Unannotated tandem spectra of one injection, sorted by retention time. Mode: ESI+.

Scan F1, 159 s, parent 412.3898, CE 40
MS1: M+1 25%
dominant: 59.0613
minor: 57.0124 113.0603 113.9383 301.7946

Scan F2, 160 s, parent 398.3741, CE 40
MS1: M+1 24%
dominant: 301.7789
intermediate: 57.5367 72.0580 76.2495 77.6118 98.6262 155.5000 265.6019

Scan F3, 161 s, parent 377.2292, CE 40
dominant: 57.0708 156.1384
intermediate: 301.7816 377.2318
minor: 89.0602

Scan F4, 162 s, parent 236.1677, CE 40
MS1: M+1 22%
dominant: 56.0506 104.0713 236.1691
intermediate: 86.0252 105.0741 133.1053 171.1202 186.9377
minor: 112.9797

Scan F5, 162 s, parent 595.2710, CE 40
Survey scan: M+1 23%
dominant: 301.7999 449.2439 510.2954
intermediate: 124.9380 167.9801 192.0867 230.0404 301.7656

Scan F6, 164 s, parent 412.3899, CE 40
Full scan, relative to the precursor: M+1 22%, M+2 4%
dominant: 59.0613
minor: 61.0242 113.0604 142.0124 173.0005 301.7825 320.2273

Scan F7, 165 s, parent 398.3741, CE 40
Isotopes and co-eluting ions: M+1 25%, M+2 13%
dominant: 301.7921
intermediate: 78.0511 144.0651 391.4175

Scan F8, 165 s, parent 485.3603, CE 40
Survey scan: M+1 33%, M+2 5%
dominant: 485.3608
intermediate: 102.1283 301.8019
minor: 116.8790 268.9597 317.2476 437.0563

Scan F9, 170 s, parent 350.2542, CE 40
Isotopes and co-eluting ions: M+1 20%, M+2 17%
dominant: 105.0734 133.1045 171.1200 301.7926 350.2539
intermediate: 115.0948 143.0901 151.0965 218.1563 243.7952 263.1817

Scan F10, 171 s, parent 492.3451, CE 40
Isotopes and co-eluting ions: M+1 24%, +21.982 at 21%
dominant: 102.1286 301.7976 320.3326 338.3420 474.3427 492.3459
intermediate: 70.0661 88.1125 156.9709 178.0112 187.0089 349.4237 438.1627

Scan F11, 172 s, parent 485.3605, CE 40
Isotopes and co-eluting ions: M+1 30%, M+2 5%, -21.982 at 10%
dominant: 485.3608
minor: 51.0374 53.9275 102.1285 207.0293

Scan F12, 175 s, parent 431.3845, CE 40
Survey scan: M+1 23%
dominant: 67.0549 95.0313 109.1015 139.0303 301.7821 301.8155

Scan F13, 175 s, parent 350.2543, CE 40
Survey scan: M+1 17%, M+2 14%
dominant: 105.0737 133.1044 171.1203 350.2561
intermediate: 77.0426 107.0533 109.0321 113.0607 114.0642 122.8429 135.0843 143.0896 301.7844
minor: 95.9691

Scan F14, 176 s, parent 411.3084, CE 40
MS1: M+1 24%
dominant: 411.3080
minor: 51.6855 58.7046 77.3126 113.5210 131.6367 188.7691 190.1065 291.2215

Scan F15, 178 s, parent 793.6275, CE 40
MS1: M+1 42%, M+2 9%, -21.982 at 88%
dominant: 81.0193 221.1750 250.1780 266.1727
intermediate: 94.0270 150.0895 236.1618 301.7817 362.3009
minor: 164.1050 178.1201 206.1525 249.1718 406.2949

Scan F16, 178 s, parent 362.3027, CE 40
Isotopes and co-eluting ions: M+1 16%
dominant: 362.3033
minor: 72.0913 75.8913 136.9128 301.7974 304.1760 319.9818

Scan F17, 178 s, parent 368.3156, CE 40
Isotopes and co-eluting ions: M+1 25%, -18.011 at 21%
dominant: 67.0550 81.0707 95.0863 113.0603 368.3159
intermediate: 55.0553 83.0865 97.1022 109.1012 123.1176 175.1492 193.1597 228.1965 350.3060

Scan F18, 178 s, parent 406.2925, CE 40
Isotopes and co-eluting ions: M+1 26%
dominant: 266.1730 406.2907
intermediate: 248.1630 301.7914 360.3243
minor: 59.9624 67.0779 92.8643

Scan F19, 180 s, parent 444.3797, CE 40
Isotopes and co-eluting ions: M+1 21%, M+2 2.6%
dominant: 59.0613
minor: 301.7975

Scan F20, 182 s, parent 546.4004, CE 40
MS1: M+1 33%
dominant: 301.7894
intermediate: 67.9540 72.0248 77.0212 148.0870 184.0730 214.8004 467.5329

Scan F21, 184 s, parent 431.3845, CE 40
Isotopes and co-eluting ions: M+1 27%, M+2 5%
dominant: 55.0554 67.0552 69.0712 81.0710 95.0864 109.1019 173.1320 218.7539 301.7861 309.8847

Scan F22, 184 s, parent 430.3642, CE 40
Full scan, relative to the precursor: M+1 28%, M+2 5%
dominant: 50.2036 51.3485 62.0069 71.7820 87.3597 90.2194 109.5427 113.2380 121.5404 238.3063 301.8092 311.2946
intermediate: 65.6682

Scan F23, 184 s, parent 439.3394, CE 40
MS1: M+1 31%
dominant: 439.3393
minor: 58.9429 88.1128 89.0605 102.1285 218.0886 239.1464 240.1516 297.9125 301.8068 303.1705 413.8505

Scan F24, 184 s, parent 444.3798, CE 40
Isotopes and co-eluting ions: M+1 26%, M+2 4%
dominant: 59.0613
minor: 301.7807

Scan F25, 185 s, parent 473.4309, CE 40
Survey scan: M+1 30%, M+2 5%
dominant: 88.1128
minor: 71.0864

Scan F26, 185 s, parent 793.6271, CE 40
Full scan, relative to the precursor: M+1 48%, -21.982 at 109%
dominant: 81.0194 221.1755 236.1622 250.1782
intermediate: 94.0271 150.0899 164.1055 178.1210 206.1522 220.1671 266.1729 362.3041
minor: 248.1626 294.1699

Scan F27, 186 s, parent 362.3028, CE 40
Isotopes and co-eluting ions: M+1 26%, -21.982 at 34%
dominant: 362.3033
minor: 70.0868 116.9719 120.1142 127.0242 179.1993 251.2593

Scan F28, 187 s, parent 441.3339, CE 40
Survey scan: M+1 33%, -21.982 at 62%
dominant: 441.3355
minor: 59.0613 88.1131 138.0201 198.7827 223.8124

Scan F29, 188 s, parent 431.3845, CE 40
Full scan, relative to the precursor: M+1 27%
dominant: 67.0553 81.0710 83.0864 88.1121 93.0704 95.0864 104.9624 131.0848 301.7758 301.8149 408.8784
intermediate: 132.1178

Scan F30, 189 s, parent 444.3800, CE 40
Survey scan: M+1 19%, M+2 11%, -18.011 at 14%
dominant: 59.0613
intermediate: 88.0886 234.0921 301.7730 301.8120

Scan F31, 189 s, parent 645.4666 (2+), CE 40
dominant: 89.0606 133.0863 177.1123 301.7961
intermediate: 99.4425 114.8326 160.5142 215.4943 221.1389 428.4980

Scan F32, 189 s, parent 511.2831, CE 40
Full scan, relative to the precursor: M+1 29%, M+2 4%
dominant: 142.9388
minor: 57.0709 59.0616 71.0864 85.1022 88.1131 89.0604 95.0863 133.0862 134.0900 283.1766 301.7854 494.4131 511.2804

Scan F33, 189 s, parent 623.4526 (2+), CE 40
dominant: 89.0606 133.0860 177.1128 605.4000
intermediate: 87.0450 110.3919 117.0920 146.0146 199.1257 221.1400 247.1174 301.7799 786.3148

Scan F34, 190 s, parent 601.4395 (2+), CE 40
dominant: 89.0605 133.0861
intermediate: 85.1024 177.1129 199.7502 301.7846 931.1820 968.6181
minor: 87.0452 97.1017 215.2202 221.1389

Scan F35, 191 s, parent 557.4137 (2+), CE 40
dominant: 89.0605 133.0859
intermediate: 87.0449 177.1126 221.1387 301.7713 301.8100
minor: 83.3333 85.1020 88.1128 99.2497 132.8773

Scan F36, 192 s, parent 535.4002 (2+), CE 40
dominant: 89.0605 133.0863
intermediate: 85.1022 177.1129 221.1387 301.7935 370.3522
minor: 87.0450 148.9746 155.0998 199.1256 442.1467 1031.8228

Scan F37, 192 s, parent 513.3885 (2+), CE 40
dominant: 89.0605 133.0864
intermediate: 71.0865 73.0293 85.1020 87.0447 142.9391 177.1125 221.1381 301.7945
minor: 91.2526 144.9348 271.8087 313.5197

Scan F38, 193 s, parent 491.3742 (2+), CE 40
dominant: 89.0604 133.0865
intermediate: 71.0864 85.1020 87.0451 177.1132 653.0834 924.6445
minor: 72.8264 75.4334 86.9467 261.2298 447.4986 453.2873

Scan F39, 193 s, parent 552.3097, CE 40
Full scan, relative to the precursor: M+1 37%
dominant: 142.9389 301.7859
intermediate: 88.1125
minor: 52.9304

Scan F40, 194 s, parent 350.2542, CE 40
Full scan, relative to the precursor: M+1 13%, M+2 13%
dominant: 105.0737 133.1046 171.1203
intermediate: 56.0505 107.0530 113.0607 115.0947 135.0838 143.0891 156.1213 218.1586 301.7889 350.2547
minor: 151.0981

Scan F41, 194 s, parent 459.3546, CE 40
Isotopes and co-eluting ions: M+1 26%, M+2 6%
dominant: 59.0613
intermediate: 301.7842
minor: 88.1132 107.9207 135.0007 154.1233 280.0934 459.3540

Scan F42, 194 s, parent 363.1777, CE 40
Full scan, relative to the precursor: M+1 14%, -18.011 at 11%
dominant: 363.1777
minor: 57.0708 89.0603 104.0496 104.8988 149.0229 173.9471 301.7861 323.9750

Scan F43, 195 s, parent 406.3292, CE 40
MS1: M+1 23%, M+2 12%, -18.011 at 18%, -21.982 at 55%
dominant: 360.3242 406.3291
minor: 71.0863 210.0400 301.7839

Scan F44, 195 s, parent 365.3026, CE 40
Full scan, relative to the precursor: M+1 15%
dominant: 365.3033
minor: 69.0710 139.8642 159.8648 256.8249 266.1588 301.7752 301.8151

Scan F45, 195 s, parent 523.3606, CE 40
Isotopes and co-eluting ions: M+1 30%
dominant: 523.3628
intermediate: 102.1281 184.0740 301.8026
minor: 59.0613 86.0974 87.0763 111.0745 211.0955

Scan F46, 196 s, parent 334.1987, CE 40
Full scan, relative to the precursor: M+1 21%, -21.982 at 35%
dominant: 334.1992
minor: 64.0031 136.1743 192.0647 301.7765

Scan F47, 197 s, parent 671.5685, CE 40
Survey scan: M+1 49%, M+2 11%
dominant: 59.0613
intermediate: 301.7994
minor: 88.1129 158.1216 310.2082 341.8030 427.9489

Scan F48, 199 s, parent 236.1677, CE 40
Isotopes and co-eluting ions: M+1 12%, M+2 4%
dominant: 56.0504 104.0713 236.1675
intermediate: 105.0741 133.1052 135.0843 171.1206
minor: 126.9077 202.7676 219.9265

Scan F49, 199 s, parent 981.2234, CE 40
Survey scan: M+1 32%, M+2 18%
dominant: 301.7790
intermediate: 125.0035 155.9749 286.9900

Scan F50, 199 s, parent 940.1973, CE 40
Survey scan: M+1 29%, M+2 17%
dominant: 340.0066 584.1708
intermediate: 81.0712 163.1506 246.9431 301.8087 551.7343 801.8906 904.9490

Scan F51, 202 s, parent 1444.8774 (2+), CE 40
dominant: 1444.8693
intermediate: 199.1807 227.1764 270.1814 284.1976 301.7850 383.2637
minor: 211.1808 225.1609 228.1358 256.1660 369.2480 482.3307 539.3561

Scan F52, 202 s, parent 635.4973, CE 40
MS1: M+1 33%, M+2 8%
dominant: 250.1782
minor: 57.5985 58.5203 63.5363 144.4514 147.5630 162.3695 209.6966 259.7794 494.6033

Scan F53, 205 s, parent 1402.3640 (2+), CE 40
dominant: 1402.3511
intermediate: 199.1802 270.1809
minor: 220.4215 227.1752 236.0423 256.1659 301.7924 383.2701 543.0290 1252.4792 1357.7130 1445.9911 2218.7412

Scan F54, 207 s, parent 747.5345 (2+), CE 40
dominant: 184.0735
intermediate: 125.0005 133.0861 185.0779 301.8053
minor: 177.1125 367.0358

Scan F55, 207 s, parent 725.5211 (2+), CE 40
dominant: 133.0861 177.1121
intermediate: 199.1262 285.4184 301.8009 327.6146 383.3814 503.4800 651.1692 742.8912

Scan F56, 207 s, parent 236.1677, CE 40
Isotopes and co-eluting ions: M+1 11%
dominant: 104.0713 236.1678
intermediate: 56.0506 105.0737 133.1047 171.1207
minor: 53.9399 107.9806 119.1260 231.8815

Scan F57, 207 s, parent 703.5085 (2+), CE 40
dominant: 133.0863
intermediate: 97.1017 117.0918 177.1127 184.0738 199.1245 221.1374 226.5716 243.1507 275.2075 301.7914 337.7537 406.4059 873.9257

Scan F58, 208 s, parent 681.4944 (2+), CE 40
dominant: 133.0867 177.1128
intermediate: 117.0913 123.1006 221.1373 254.5628 265.1670 301.7787 301.8118 361.4031 601.5002 615.5211 731.3574

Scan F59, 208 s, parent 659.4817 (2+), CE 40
dominant: 133.0864 177.1125
intermediate: 102.0679 117.0912 151.0059 199.1268 221.1401 222.8617 286.1371 299.8977 301.7791 357.3984 641.3907 659.4850

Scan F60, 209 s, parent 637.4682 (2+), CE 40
dominant: 89.0605 133.0866 301.7993
intermediate: 88.1126 104.4287 199.1261 221.1382 253.8687 438.3080

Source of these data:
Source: Homo sapiens; Rickettsia parkeri
Acquired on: Thermo Q Exactive HF hybrid Orbitrap
Treatment: Rickettsia parkeri infection
Time: 4 days
Material: A549 cells
Strain: A549
Title: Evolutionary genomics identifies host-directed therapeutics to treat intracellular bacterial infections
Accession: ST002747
